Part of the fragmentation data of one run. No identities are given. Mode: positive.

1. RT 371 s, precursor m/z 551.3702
166.0903   0.04; 180.1057   0.05; 299.1806   0.24; 300.1890   0.55; 301.1967   0.73; 302.2001   0.18; 424.2698   0.08; 425.2710   0.09; 426.2840   1.00; 427.2865   0.26; 428.2896   0.07; 549.3530   0.16; 551.3705   0.67

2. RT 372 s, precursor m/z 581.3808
120.0920   0.16; 126.0950   0.17; 168.1068   0.29; 177.1220   0.17; 180.1040   0.22; 216.1370   0.17; 229.1570   0.17; 244.0169   0.18; 255.1587   0.24; 257.1644   0.23; 285.1643   0.19; 294.1680   0.23; 299.1785   0.29; 300.1852   0.26; 318.0880   0.16; 325.1068   0.19; 342.0967   0.17; 343.0975   0.20; 347.1892   0.17; 349.2701   0.19; 357.1864   0.21; 360.2190   0.23; 371.6584   0.16; 390.1853   0.39; 400.1990   0.18; 419.2687   0.21; 422.2469   0.24; 424.2685   1.00; 425.2742   0.28; 454.7496   0.16; 462.2169   0.35; 463.2197   0.43; 471.2417   0.19; 549.3597   0.44; 550.3572   0.26; 579.3397   0.19

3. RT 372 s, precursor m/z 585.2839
131.1244   0.10; 155.0750   0.11; 180.1065   0.14; 185.1759   0.13; 220.1036   0.10; 228.0686   0.09; 260.1613   0.09; 279.1758   0.10; 297.1255   0.19; 298.1260   0.14; 300.0993   0.13; 301.1919   0.11; 306.1319   0.10; 310.0950   0.10; 342.1533   0.14; 344.1897   0.17; 346.1987   0.13; 348.2117   0.11; 360.2133   0.26; 361.2121   0.21; 390.1895   0.24; 391.1869   0.16; 403.2040   0.10; 404.2086   0.26; 419.2249   0.19; 425.2684   0.09; 440.1890   0.10; 445.2099   0.14; 448.1848   0.09; 460.2123   0.12; 462.2119   1.00; 463.2188   0.72; 464.2234   0.54; 465.2456   0.13; 490.7806   0.13; 585.2912   0.13

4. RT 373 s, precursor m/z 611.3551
74.9498   0.06; 113.0598   0.06; 126.0930   0.09; 158.1380   0.06; 164.0780   0.08; 166.0916   0.15; 178.0851   0.06; 180.1060   1.00; 181.1083   0.08; 193.0563   0.06; 229.1325   0.08; 235.0557   0.07; 238.1009   0.07; 259.0788   0.06; 259.1511   0.07; 286.0999   0.06; 287.1445   0.09; 288.1503   0.07; 291.1776   0.07; 303.0315   0.06; 303.1737   0.29; 304.1756   0.10; 305.1882   0.17; 319.1669   0.12; 333.1759   0.06; 335.1835   0.06; 343.1620   0.08; 361.1851   0.10; 362.1738   0.07; 410.1842   0.06; 448.2706   0.09; 463.3143   0.06; 468.2578   0.06; 481.7511   0.06; 486.2688   0.13; 512.2941   0.06

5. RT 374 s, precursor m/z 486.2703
123.0750   0.05; 126.0946   0.06; 140.1114   0.10; 160.0744   0.06; 161.1360   0.06; 178.0892   0.06; 180.1059   0.22; 182.0844   0.17; 186.1400   0.06; 213.1637   0.06; 215.1817   0.05; 269.1325   0.06; 273.1269   0.08; 273.2275   0.21; 274.1315   0.07; 285.1286   0.06; 285.1577   0.05; 286.1940   0.05; 287.1440   0.16; 287.2071   0.06; 301.1622   0.09; 303.1752   0.14; 329.1554   0.11; 330.1658   0.13; 343.1716   0.08; 345.1526   0.23; 346.1574   0.26; 347.1630   0.16; 359.1673   0.05; 361.1820   0.78; 362.1849   0.17; 383.3011   0.13; 426.2457   0.19; 427.2523   0.05; 430.3412   0.12; 486.2691   1.00

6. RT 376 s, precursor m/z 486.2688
126.0965   0.08; 136.0778   0.07; 140.1108   0.09; 147.1189   0.04; 164.0742   0.04; 166.0889   0.07; 180.1055   0.22; 182.0833   0.09; 201.1231   0.05; 210.0722   0.05; 233.1635   0.04; 268.1264   0.04; 273.1301   0.07; 273.2336   0.06; 285.1322   0.10; 286.1312   0.06; 287.1430   0.06; 301.1618   0.14; 303.1762   0.07; 329.1571   0.07; 330.1579   0.05; 345.1509   0.12; 346.1599   0.37; 347.1589   0.11; 361.1816   0.90; 362.1872   0.19; 363.1886   0.05; 383.3031   0.04; 397.2019   0.04; 413.3141   0.04; 426.2448   0.10; 427.2504   0.04; 430.3390   0.15; 468.2587   0.05; 484.3639   0.04; 486.2696   1.00

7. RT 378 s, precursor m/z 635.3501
60.9569   0.10; 129.1071   0.10; 130.0722   0.17; 132.1033   0.10; 148.0751   0.10; 155.0700   0.16; 162.0564   0.11; 180.1077   0.17; 180.1592   0.14; 202.0883   0.21; 208.0997   0.10; 208.1453   0.10; 214.0689   0.11; 226.1023   0.11; 240.1159   0.10; 243.0820   0.16; 250.0327   0.11; 254.0911   0.11; 327.1710   0.28; 327.2304   0.12; 331.1662   1.00; 332.1728   0.43; 334.1461   0.12; 336.0574   0.12; 347.1568   0.10; 361.1212   0.11; 372.1253   0.16; 431.1460   0.11; 434.1021   0.11; 454.7091   0.10; 467.6947   0.12; 481.1508   0.10; 484.2296   0.11; 515.7749   0.10; 569.1909   0.10; 635.3438   0.15

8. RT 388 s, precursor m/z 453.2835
93.0735   0.12; 99.0419   0.10; 105.0688   0.18; 119.0836   0.10; 132.0951   0.10; 157.0670   0.12; 168.1012   0.21; 179.0464   0.10; 180.0982   0.14; 195.1217   0.09; 199.1530   0.20; 215.1557   0.10; 230.0926   0.11; 233.1207   0.13; 243.1475   0.10; 249.1602   0.15; 251.1093   0.10; 264.1963   0.10; 268.8661   0.10; 282.1884   0.10; 284.1686   0.10; 318.1361   0.09; 325.2522   0.10; 332.6826   0.10; 339.1381   0.10; 346.1945   0.11; 351.2494   0.24; 351.2825   0.13; 360.2528   0.15; 375.2508   0.10; 379.3019   0.12; 393.2625   0.16; 395.1309   0.11; 436.1279   0.09; 445.6830   0.12; 453.2846   1.00

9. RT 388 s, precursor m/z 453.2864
105.9972   0.09; 106.0668   0.09; 124.9976   0.09; 126.0963   0.13; 160.0369   0.16; 161.1367   0.09; 168.1060   0.13; 185.1330   0.09; 193.0821   0.12; 199.0802   0.09; 220.0953   0.09; 223.1343   0.14; 228.0814   0.09; 229.0792   0.10; 239.0443   0.11; 249.1480   0.09; 251.1079   0.14; 259.1627   0.08; 264.1303   0.09; 269.1333   0.14; 270.1863   0.09; 290.1088   0.09; 295.1568   0.09; 301.1959   0.09; 306.1493   0.12; 308.2321   0.09; 318.0036   0.10; 324.1998   0.10; 325.8462   0.09; 351.2642   0.11; 373.7235   0.09; 379.2968   0.12; 393.2629   0.25; 394.2678   0.15; 399.3349   0.09; 453.2873   1.00

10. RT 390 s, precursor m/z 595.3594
102.0734   0.11; 124.0840   0.11; 126.0964   0.11; 133.0852   0.18; 140.0775   0.10; 142.0512   0.12; 144.0814   0.17; 178.0582   0.10; 180.1050   0.83; 181.1139   0.12; 191.7682   0.12; 196.0975   0.16; 196.1198   0.10; 202.1335   0.10; 253.0980   0.11; 263.1284   0.13; 276.1907   0.14; 286.1699   0.11; 294.1061   0.12; 301.1769   0.12; 303.2368   0.12; 328.1022   0.15; 329.0859   0.11; 332.1907   0.10; 345.1860   0.53; 346.0154   0.11; 346.1903   0.27; 373.2207   0.16; 466.2830   0.13; 470.2738   1.00; 471.2769   0.36; 480.1979   0.11; 577.3167   0.11; 581.3452   0.11; 593.3301   0.13; 595.3600   0.46

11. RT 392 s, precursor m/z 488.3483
102.0693   0.15; 109.1057   0.16; 111.1197   0.18; 135.1211   0.22; 137.0690   0.17; 145.1124   0.16; 149.1332   0.21; 152.0488   0.18; 161.1039   0.18; 161.1372   0.34; 169.1056   0.15; 174.0762   0.16; 179.0682   0.16; 191.1089   0.19; 198.1440   0.15; 211.0565   0.18; 218.0529   0.15; 230.1713   0.23; 250.1288   0.15; 253.1971   0.30; 271.2101   0.81; 279.1563   0.22; 289.1276   0.15; 313.2027   0.24; 331.2239   0.23; 337.2069   0.15; 360.1711   0.17; 361.2047   0.16; 381.2882   0.33; 383.3175   0.23; 410.3174   0.41; 428.3242   1.00; 430.3205   0.24; 470.3347   0.29; 471.3383   0.24; 488.3448   0.20

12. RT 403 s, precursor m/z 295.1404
97.9943   0.09; 103.0586   0.20; 107.0527   1.00; 119.0059   0.10; 120.0948   0.09; 121.0377   0.10; 121.0693   0.67; 122.0721   0.12; 127.0792   0.09; 128.9639   0.09; 133.0712   0.10; 135.1076   0.11; 140.9958   0.15; 141.9645   0.09; 147.0846   0.31; 148.0851   0.16; 149.0642   0.44; 149.1440   0.11; 157.0681   0.10; 159.0139   0.09; 168.0815   0.11; 168.1047   0.17; 169.0777   0.10; 171.0855   0.12; 172.0892   0.10; 174.0636   0.15; 175.0668   0.09; 187.0771   0.09; 197.0855   0.16; 201.0539   0.11; 205.1132   0.11; 206.1079   0.09; 235.0802   0.11; 236.1470   0.10; 241.1328   0.10; 291.1396   0.09

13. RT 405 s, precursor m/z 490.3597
96.0860   0.11; 102.0706   0.07; 107.1000   0.07; 121.0673   0.12; 133.0887   0.10; 135.1163   0.10; 147.1216   0.08; 156.0787   0.07; 156.1021   0.08; 161.0682   0.12; 161.1316   0.08; 165.0964   0.27; 173.0811   0.08; 175.0857   0.07; 178.1307   0.11; 255.1362   0.08; 255.2137   0.40; 256.2214   0.09; 273.2268   0.26; 274.2275   0.18; 291.1055   0.07; 331.2294   0.11; 342.1677   0.08; 370.2047   0.08; 383.2966   0.31; 385.3127   0.09; 402.3212   0.08; 412.3286   0.40; 413.3257   0.13; 430.3355   1.00; 431.3398   0.29; 447.2365   0.09; 472.3427   0.34; 473.3499   0.12; 487.3081   0.08; 490.3582   0.59

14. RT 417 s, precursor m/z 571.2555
99.0471   0.10; 103.1218   0.10; 141.0502   0.16; 147.0379   0.12; 147.1030   0.11; 149.1011   0.10; 152.1137   0.11; 155.0708   0.20; 159.0672   0.22; 164.0986   0.12; 168.1019   0.21; 177.0824   0.12; 177.1141   0.15; 180.1018   1.00; 180.1373   0.12; 181.1045   0.12; 182.1127   0.11; 228.1353   0.11; 245.9122   0.11; 251.1391   0.10; 259.1015   0.11; 288.9380   0.11; 292.0585   0.11; 305.1859   0.11; 312.6834   0.11; 338.1409   0.15; 377.1152   0.11; 386.0614   0.11; 386.6591   0.11; 407.1670   0.11; 416.6757   0.10; 424.2200   0.14; 426.2449   0.12; 439.1868   0.11; 497.6672   0.11; 566.9683   0.11

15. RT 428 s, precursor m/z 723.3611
146.0995   0.09; 147.1143   0.11; 205.0901   0.12; 211.1364   0.18; 223.1021   0.18; 239.0903   0.10; 241.1094   0.13; 245.1711   0.08; 249.0832   0.20; 251.1268   0.19; 259.1202   0.08; 267.0885   0.74; 268.0953   0.11; 285.1005   0.79; 286.1058   0.12; 287.1285   0.08; 303.1112   1.00; 304.1169   0.16; 305.1053   0.08; 321.1228   0.31; 322.1298   0.10; 344.4130   0.08; 347.2346   0.09; 373.2076   0.08; 382.1693   0.11; 387.1012   0.08; 390.1631   0.10; 390.6617   0.15; 419.2402   0.10; 477.2117   0.37; 495.2233   0.86; 495.3031   0.16; 496.2315   0.42; 497.2343   0.18; 513.2292   0.14; 514.2336   0.14

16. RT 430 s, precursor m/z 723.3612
129.0620   0.16; 129.8264   0.15; 137.0633   0.15; 156.0715   0.15; 168.1026   0.22; 206.1109   0.14; 225.0953   0.16; 241.1065   0.14; 251.1240   0.21; 255.7752   0.17; 257.1098   0.20; 267.0881   0.89; 268.1004   0.15; 281.0791   0.16; 285.1001   0.61; 286.1003   0.15; 297.8755   0.16; 301.0712   0.15; 303.1098   1.00; 303.1429   0.16; 304.1153   0.27; 321.1188   0.43; 348.2230   0.16; 390.1701   0.16; 406.8423   0.15; 420.1605   0.15; 477.2189   0.29; 495.2243   0.86; 496.2321   0.20; 496.3247   0.17; 497.2304   0.21; 497.3246   0.31; 513.2421   0.25; 525.2505   0.15; 555.7880   0.18; 591.5865   0.16

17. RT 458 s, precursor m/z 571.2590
95.0507   0.10; 137.1167   0.15; 138.0913   0.10; 140.9982   0.11; 147.0956   0.12; 156.0762   0.09; 157.0778   0.11; 164.1112   0.12; 168.1033   0.17; 170.8272   0.11; 173.0847   0.10; 180.1037   0.11; 183.0892   0.10; 192.1469   0.09; 201.0537   0.30; 202.2535   0.09; 203.0826   0.17; 204.7687   0.12; 229.0698   0.11; 239.1115   0.09; 259.1334   0.09; 261.0504   0.09; 285.9720   0.10; 286.1414   1.00; 288.1587   0.14; 290.2062   0.10; 294.1543   0.11; 323.2337   0.14; 335.1997   0.11; 363.2481   0.10; 377.1922   0.10; 431.2495   0.12; 442.2076   0.10; 449.2789   0.10; 529.2463   0.09; 537.2333   0.10

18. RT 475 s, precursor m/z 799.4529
337.2547   0.05; 355.2606   0.10; 373.2743   0.26; 374.2776   0.08; 391.2832   0.27; 392.2863   0.09; 409.1740   0.91; 410.1764   0.23; 411.1757   0.07; 413.2652   1.00; 414.2680   0.09

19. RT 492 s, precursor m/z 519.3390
113.0529   0.09; 129.0709   0.17; 138.0937   0.09; 141.0648   1.00; 142.0671   0.25; 162.0551   0.10; 171.1209   0.09; 172.1365   0.11; 188.1260   0.09; 217.1911   0.09; 218.1498   0.09; 233.1553   0.10; 248.1146   0.11; 249.0830   0.11; 250.0439   0.09; 265.1233   0.10; 266.9705   0.10; 275.0496   0.09; 279.0861   0.10; 292.1701   0.09; 295.1234   0.09; 300.1885   0.09; 302.0373   0.09; 327.1381   0.09; 359.2397   0.10; 385.1009   0.09; 417.3074   0.12; 417.7229   0.09; 432.1416   0.11; 449.2594   0.09; 457.3156   0.14; 459.3149   0.20; 461.3457   0.12; 517.3112   0.12; 517.3901   0.16; 519.3365   0.78

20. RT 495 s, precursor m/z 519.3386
52.9925   0.07; 119.0870   0.11; 121.1013   0.12; 122.1058   0.07; 129.1001   0.07; 132.0825   0.07; 136.0757   0.07; 141.0648   1.00; 147.0593   0.08; 147.0822   0.09; 173.0711   0.06; 180.0356   0.08; 181.0933   0.08; 184.0706   0.32; 193.1188   0.06; 218.1733   0.08; 223.1199   0.06; 296.2270   0.07; 304.3019   0.09; 317.1555   0.07; 335.1823   0.07; 341.0376   0.07; 346.0704   0.07; 352.2770   0.07; 359.2462   0.07; 381.1358   0.07; 389.2424   0.09; 409.2224   0.12; 417.3071   0.13; 418.3094   0.09; 426.2072   0.07; 459.3081   0.07; 481.3245   0.10; 517.1808   0.07; 517.3814   0.27; 519.3383   0.81

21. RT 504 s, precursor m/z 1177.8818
339.2662   0.08; 357.2783   1.00; 358.2817   0.30; 359.2831   0.04; 375.2888   0.19; 376.2925   0.05; 785.5909   0.11; 786.5928   0.06

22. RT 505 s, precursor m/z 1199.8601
155.0707   0.06; 413.2643   0.06; 415.2812   1.00; 416.2847   0.26; 417.2842   0.06; 433.2892   0.13; 807.5706   0.14; 808.5756   0.10

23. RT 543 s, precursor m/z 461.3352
121.1096   0.20; 130.0848   0.15; 133.0969   0.24; 135.1185   0.24; 141.0664   0.60; 142.0622   0.17; 145.0946   0.36; 149.0961   0.15; 151.0730   0.45; 161.1294   0.23; 162.0174   0.15; 165.0923   0.47; 173.0508   0.15; 181.1073   0.15; 184.1317   0.15; 189.1275   0.15; 203.1068   0.15; 212.0837   0.16; 215.1371   0.21; 228.1807   0.16; 229.1907   0.15; 231.0663   0.15; 241.1017   0.15; 251.0278   0.28; 255.1432   0.18; 267.0763   0.20; 286.1239   0.20; 291.1489   0.18; 309.2102   0.25; 351.2716   0.15; 366.1566   0.15; 371.1984   0.15; 372.2946   0.15; 376.1745   0.15; 453.7443   0.18; 461.3354   1.00

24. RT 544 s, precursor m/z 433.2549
101.0113   0.12; 106.0613   0.13; 107.0869   0.11; 110.1115   0.12; 119.0843   0.12; 121.1009   0.12; 133.1024   0.18; 135.0844   0.21; 141.0668   0.12; 145.1060   0.18; 147.0420   0.12; 149.0992   0.22; 151.1127   0.13; 151.1463   0.13; 159.1228   0.13; 165.0903   0.16; 170.1140   0.12; 181.1018   0.11; 189.1258   0.11; 201.1655   0.11; 259.2018   0.12; 271.1671   0.12; 303.2399   0.14; 307.2627   0.11; 314.1158   0.12; 336.2977   0.12; 339.6597   0.12; 341.1774   0.19; 355.2277   0.12; 359.2120   0.16; 362.1961   0.14; 373.2342   0.24; 397.2991   0.12; 415.3261   0.14; 416.3173   0.16; 433.2558   1.00

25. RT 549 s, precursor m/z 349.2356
104.1075   0.11; 105.0384   0.13; 109.1045   0.11; 115.9952   0.13; 120.0918   0.12; 143.9717   0.11; 145.0972   0.16; 149.1077   0.12; 155.0405   0.11; 159.0134   0.12; 159.1211   0.11; 165.0892   0.18; 170.1037   0.12; 172.1058   0.13; 173.1374   0.13; 175.0388   0.14; 177.1649   0.11; 185.0812   0.13; 186.0170   0.12; 193.1104   0.11; 203.1485   0.11; 203.1769   0.18; 206.1656   0.11; 215.1432   0.11; 219.1120   0.11; 230.0676   0.11; 235.1790   0.12; 243.1776   0.12; 248.1311   0.15; 267.0721   0.11; 279.0905   0.12; 285.1602   0.11; 290.1260   0.15; 308.1335   0.13; 329.2080   0.11; 349.2339   1.00

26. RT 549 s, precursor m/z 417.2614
70.9590   0.08; 105.0730   0.11; 109.1093   0.09; 119.0864   0.31; 121.1129   0.08; 133.0702   0.13; 133.1034   0.17; 135.0841   0.09; 141.0790   0.10; 145.0621   0.09; 147.0880   0.09; 147.1157   0.12; 147.9653   0.09; 163.0770   0.10; 167.1149   0.08; 175.1135   0.09; 176.1530   0.09; 184.0712   0.15; 189.1286   0.16; 192.0649   0.10; 203.0267   0.10; 223.1437   0.09; 224.2408   0.09; 226.1139   0.10; 262.0222   0.11; 263.1721   0.09; 292.9328   0.10; 315.2323   0.14; 316.2254   0.11; 321.1307   0.09; 329.1801   0.08; 339.2219   0.08; 340.2263   0.08; 361.0970   0.09; 415.3512   0.11; 417.2595   1.00

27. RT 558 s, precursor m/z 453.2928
82.9698   0.17; 98.9861   0.63; 109.1004   0.14; 130.0850   0.15; 135.0812   0.25; 135.1148   0.26; 141.0554   0.16; 147.1107   0.17; 148.1226   0.17; 149.0214   0.21; 155.0101   1.00; 155.0688   0.49; 156.0048   0.17; 157.1041   0.17; 171.0799   0.15; 187.1523   0.17; 191.1762   0.22; 202.1299   0.15; 209.0526   0.18; 209.1618   0.15; 213.1314   0.15; 239.2384   0.18; 265.2173   0.16; 273.1583   0.16; 282.2787   0.19; 282.3062   0.15; 299.2639   0.18; 309.1584   0.15; 313.2725   0.60; 314.2791   0.26; 366.2655   0.32; 375.2119   0.16; 392.2384   0.15; 435.2882   0.15; 451.2233   0.21; 453.2905   0.47

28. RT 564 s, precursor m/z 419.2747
119.9043   0.10; 120.0938   0.10; 135.1143   0.10; 144.0072   0.10; 151.0756   0.10; 161.1331   0.12; 165.0912   0.12; 181.0944   0.11; 190.1645   0.10; 194.9957   0.13; 197.1277   0.11; 199.1511   0.22; 201.1698   0.10; 213.1648   0.10; 224.8957   0.10; 227.1309   0.10; 227.1908   0.11; 235.1938   0.12; 243.0966   0.10; 244.1297   0.11; 246.9142   0.11; 253.1310   0.11; 256.9880   0.10; 261.2083   0.10; 265.1650   0.10; 268.9558   0.13; 275.1490   0.11; 279.1564   0.11; 281.0660   0.11; 289.2037   0.11; 309.2102   0.11; 309.2593   0.18; 359.2553   0.29; 360.2565   0.16; 417.2607   0.14; 419.2757   1.00

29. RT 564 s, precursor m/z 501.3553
91.0628   0.11; 106.0531   0.10; 111.0836   0.10; 114.0656   0.09; 121.1045   0.16; 143.0689   0.09; 146.9850   0.10; 149.1376   0.09; 155.0081   0.09; 160.0801   0.09; 163.0793   0.09; 193.1653   0.09; 203.1397   0.10; 207.1396   0.14; 213.0110   0.11; 214.1120   0.10; 221.1531   0.10; 225.1581   0.09; 280.1736   0.10; 282.2202   0.09; 293.2146   0.10; 326.9195   0.09; 337.2700   0.14; 363.2109   0.10; 369.4503   0.10; 423.7212   0.10; 435.2886   0.09; 439.3040   0.09; 441.1014   0.11; 445.2749   0.13; 469.3667   0.12; 484.2436   0.10; 485.3473   0.09; 499.2386   0.10; 499.3666   0.25; 501.3549   1.00

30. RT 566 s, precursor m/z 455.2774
98.9844   0.22; 123.0304   0.07; 135.1190   0.10; 145.1018   0.07; 147.1146   0.07; 155.0112   1.00; 155.0697   0.13; 163.1467   0.14; 165.0878   0.09; 165.1291   0.14; 173.0204   0.09; 177.1613   0.14; 178.8992   0.08; 185.1385   0.07; 187.1491   0.11; 189.1608   0.12; 190.1658   0.08; 191.1761   0.07; 193.1252   0.13; 210.2178   0.08; 219.1754   0.11; 223.9934   0.08; 229.0452   0.16; 233.0435   0.07; 275.1392   0.08; 285.2356   0.11; 299.2584   0.08; 313.2743   0.19; 314.2751   0.12; 322.1890   0.08; 355.2580   0.07; 366.2611   0.07; 439.0041   0.08; 439.3165   0.08; 440.2419   0.07; 453.2978   0.13

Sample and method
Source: Homo sapiens
Acquired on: maXis
Study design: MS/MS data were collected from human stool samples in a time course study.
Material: stool
Method: maXis instrument, MS/MS
Project: Human Stool Study from Human Stool
Repository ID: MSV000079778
